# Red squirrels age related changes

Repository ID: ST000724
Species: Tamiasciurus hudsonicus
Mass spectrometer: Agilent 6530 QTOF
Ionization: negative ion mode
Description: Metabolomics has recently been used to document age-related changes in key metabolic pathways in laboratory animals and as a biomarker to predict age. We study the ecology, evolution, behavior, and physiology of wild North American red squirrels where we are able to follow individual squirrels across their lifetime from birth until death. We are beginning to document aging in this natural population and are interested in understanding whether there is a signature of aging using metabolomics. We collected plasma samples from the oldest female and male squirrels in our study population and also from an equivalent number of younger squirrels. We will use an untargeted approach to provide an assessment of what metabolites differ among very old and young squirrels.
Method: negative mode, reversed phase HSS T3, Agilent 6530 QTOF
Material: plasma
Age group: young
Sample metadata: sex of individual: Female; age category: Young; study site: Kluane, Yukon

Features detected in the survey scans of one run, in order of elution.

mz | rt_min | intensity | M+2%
233.862 | 16.16 | 1.3e3 | -
255.822 | 16.17 | 3.4e3 | -
257.176 | 16.18 | 2.0e3 | -
533.237 | 16.19 | 2.9e3 | -
215.869 | 16.19 | 2.2e3 | -
134.889 | 16.20 | 1.2e3 | -
565.262 | 16.20 | 1.0e3 | -
427.197 | 16.21 | 4.3e3 | -
279.866 | 16.22 | 1.0e3 | -
667.333 | 16.23 | 1.1e3 | -
669.277 | 16.27 | 9.7e2 | -
401.218 | 16.28 | 1.2e3 | -
288.620 | 16.31 | 2.1e3 | -
134.889 | 16.33 | 1.2e3 | -
491.301 | 16.36 | 2.9e3 | -
235.925 | 16.39 | 1.0e3 | -
775.678 | 16.40 | 1.5e3 | -
509.253 | 16.43 | 1.7e3 | -
689.303 | 16.43 | 1.7e3 | -
207.931 | 16.43 | 1.3e3 | -
259.816 | 16.43 | 1.3e3 | -
271.834 | 16.44 | 1.4e3 | -
233.862 | 16.45 | 1.0e3 | -
497.276 | 16.47 | 1.2e3 | -
187.874 | 16.48 | 1.2e3 | -
496.272 | 16.48 | 1.1e3 | -
267.848 | 16.48 | 1.4e3 | -
493.244 | 16.49 | 2.1e3 | -
455.229 | 16.52 | 3.0e3 | -
187.134 | 16.54 | 3.3e3 | -
207.051 | 16.54 | 1.0e3 | -
179.054 | 16.54 | 9.7e2 | -
207.932 | 16.57 | 1.2e3 | -
275.166 | 16.58 | 3.5e3 | -
651.339 | 16.58 | 1.6e3 | -
530.279 | 16.61 | 1.7e3 | -
146.938 | 16.61 | 1.3e3 | -
514.284 | 16.62 | 1.7e3 | -
233.863 | 16.66 | 1.1e3 | -
511.255 | 16.68 | 4.4e3 | -
299.186 | 16.70 | 4.6e3 | -
207.928 | 16.73 | 1.2e3 | -
229.144 | 16.73 | 3.2e3 | -
248.961 | 16.73 | 1.6e3 | -
211.132 | 16.73 | 1.3e3 | -
92.928 | 16.74 | 1.2e3 | -
239.129 | 16.75 | 4.2e3 | -
495.260 | 16.76 | 1.8e3 | -
152.979 | 16.78 | 1.1e3 | -
637.357 | 16.83 | 1.5e3 | -
259.816 | 16.85 | 1.1e3 | -
255.160 | 16.87 | 3.6e3 | -
209.834 | 16.87 | 1.8e3 | -
247.133 | 16.87 | 1.7e3 | -
333.207 | 16.89 | 1.9e3 | -
257.175 | 16.89 | 1.4e3 | -
507.221 | 16.89 | 1.1e3 | -
207.932 | 16.90 | 1.2e3 | -
207.929 | 16.91 | 1.3e3 | -
146.942 | 16.91 | 1.3e3 | -
205.839 | 16.92 | 5.1e3 | -
219.847 | 16.92 | 1.9e3 | -
397.221 | 16.94 | 1.1e3 | -
365.211 | 16.95 | 1.2e3 | -
146.939 | 16.98 | 1.3e3 | -
514.283 | 16.98 | 1.5e3 | -
411.164 | 17.02 | 1.3e3 | -
207.052 | 17.02 | 1.0e3 | -
511.257 | 17.03 | 1.8e3 | -
530.281 | 17.03 | 9.9e2 | -
329.176 | 17.05 | 3.2e3 | -
207.933 | 17.05 | 1.2e3 | -
335.222 | 17.07 | 1.9e3 | -
431.228 | 17.08 | 1.7e3 | -
327.217 | 17.08 | 1.1e3 | -
498.289 | 17.09 | 2.3e3 | -
117.929 | 17.10 | 1.2e3 | -
239.128 | 17.11 | 2.2e3 | -
495.260 | 17.11 | 1.7e3 | -
285.206 | 17.12 | 4.3e3 | -
982.991 | 17.12 | 1.2e3 | -
413.219 | 17.12 | 9.7e2 | -
185.118 | 17.13 | 3.9e3 | -
201.149 | 17.14 | 1.7e3 | -
207.836 | 17.16 | 4.9e3 | -
333.207 | 17.18 | 2.2e3 | -
345.206 | 17.18 | 1.3e3 | -
402.250 | 17.21 | 1.9e3 | -
267.848 | 17.21 | 1.2e3 | -
215.165 | 17.22 | 3.5e3 | -
509.274 | 17.23 | 3.3e3 | -
360.172 | 17.23 | 1.2e3 | -
173.925 | 17.23 | 1.1e3 | -
323.184 | 17.23 | 4.0e3 | -
514.283 | 17.28 | 3.5e3 | -
187.873 | 17.28 | 1.2e3 | -
319.177 | 17.29 | 3.3e3 | -
512.270 | 17.29 | 3.2e3 | -
331.190 | 17.30 | 1.4e3 | -
477.250 | 17.33 | 1.3e3 | -
207.930 | 17.34 | 1.3e3 | -
279.867 | 17.35 | 1.3e3 | -
255.079 | 17.36 | 1.6e3 | -
213.150 | 17.36 | 9.8e2 | -
269.839 | 17.37 | 1.8e3 | -
127.870 | 17.37 | 9.7e2 | -
347.186 | 17.38 | 1.5e3 | -
495.259 | 17.43 | 1.0e3 | -
298.183 | 17.43 | 1.3e3 | -
146.937 | 17.43 | 1.2e3 | -
219.847 | 17.44 | 1.7e3 | -
201.892 | 17.44 | 1.1e3 | -
175.021 | 17.45 | 1.6e3 | -
134.891 | 17.46 | 1.7e3 | -
219.850 | 17.47 | 1.2e3 | -
255.121 | 17.49 | 3.3e3 | -
245.092 | 17.49 | 1.4e3 | -
344.656 | 17.49 | 1.0e3 | -
333.207 | 17.55 | 2.1e3 | -
361.165 | 17.58 | 1.1e3 | -
219.848 | 17.59 | 1.4e3 | -
388.271 | 17.60 | 2.7e3 | -
179.055 | 17.63 | 1.0e3 | -
355.211 | 17.63 | 2.2e3 | -
397.152 | 17.64 | 3.8e3 | -
323.200 | 17.64 | 1.5e3 | -
345.178 | 17.64 | 1.2e3 | -
146.936 | 17.65 | 1.2e3 | -
269.839 | 17.66 | 1.8e3 | -
207.934 | 17.67 | 1.2e3 | -
541.337 | 17.67 | 1.0e3 | -
469.226 | 17.68 | 1.2e3 | -
146.940 | 17.70 | 1.1e3 | -
511.258 | 17.72 | 2.0e3 | -
267.848 | 17.73 | 1.0e3 | -
146.935 | 17.73 | 1.0e3 | -
315.181 | 17.75 | 1.3e3 | -
235.924 | 17.75 | 1.0e3 | -
309.170 | 17.77 | 3.3e3 | -
207.053 | 17.78 | 1.1e3 | -
125.873 | 17.79 | 1.3e3 | -
249.149 | 17.80 | 1.2e3 | -
331.191 | 17.81 | 1.5e3 | -
409.186 | 17.81 | 1.1e3 | -
221.946 | 17.83 | 2.9e3 | -
351.219 | 17.83 | 2.1e3 | -
514.285 | 17.83 | 1.9e3 | -
351.216 | 17.84 | 1.8e3 | -
146.937 | 17.84 | 1.2e3 | -
335.222 | 17.86 | 1.8e3 | -
219.847 | 17.86 | 1.7e3 | -
173.926 | 17.87 | 1.2e3 | -
333.206 | 17.88 | 1.3e3 | -
235.927 | 17.88 | 9.8e2 | -
271.834 | 17.88 | 1.6e3 | -
279.867 | 17.89 | 1.1e3 | -
495.260 | 17.90 | 3.5e3 | -
207.928 | 17.90 | 1.1e3 | -
329.232 | 17.91 | 1.2e3 | -
496.267 | 17.93 | 1.8e3 | -
594.307 | 17.93 | 1.3e3 | -
259.817 | 17.94 | 9.7e2 | -
249.148 | 17.95 | 1.4e3 | -
267.849 | 17.95 | 1.3e3 | -
145.930 | 17.95 | 1.3e3 | -
247.134 | 17.96 | 1.9e3 | -
403.249 | 17.96 | 1.4e3 | -
627.375 | 17.99 | 1.8e3 | -
349.204 | 18.00 | 1.3e3 | -
269.839 | 18.02 | 1.8e3 | -
551.322 | 18.02 | 1.4e3 | -
145.929 | 18.02 | 1.1e3 | -
531.309 | 18.03 | 2.1e3 | 39
513.272 | 18.06 | 1.2e3 | -
594.305 | 18.08 | 1.6e3 | 27
673.308 | 18.09 | 1.5e3 | -
327.216 | 18.10 | 1.1e3 | -
525.342 | 18.11 | 1.2e3 | -
207.932 | 18.12 | 1.1e3 | -
215.165 | 18.12 | 1.1e3 | -
497.280 | 18.12 | 1.0e3 | -
564.338 | 18.13 | 1.7e3 | -
265.143 | 18.13 | 1.2e3 | -
201.889 | 18.14 | 1.4e3 | -
259.190 | 18.14 | 1.3e3 | -
655.298 | 18.14 | 1.1e3 | -
257.176 | 18.15 | 1.6e3 | -
211.918 | 18.17 | 1.0e3 | -
329.233 | 18.18 | 1.5e3 | -
496.273 | 18.19 | 3.9e3 | -
207.053 | 18.22 | 1.1e3 | -
331.191 | 18.25 | 3.0e3 | -
194.082 | 18.26 | 1.1e3 | -
339.103 | 18.28 | 2.1e3 | -
333.207 | 18.29 | 5.7e3 | -
213.149 | 18.29 | 3.7e3 | -
263.164 | 18.29 | 1.1e3 | -
344.655 | 18.30 | 1.3e3 | -
335.222 | 18.30 | 9.7e2 | -
285.126 | 18.31 | 3.5e3 | -
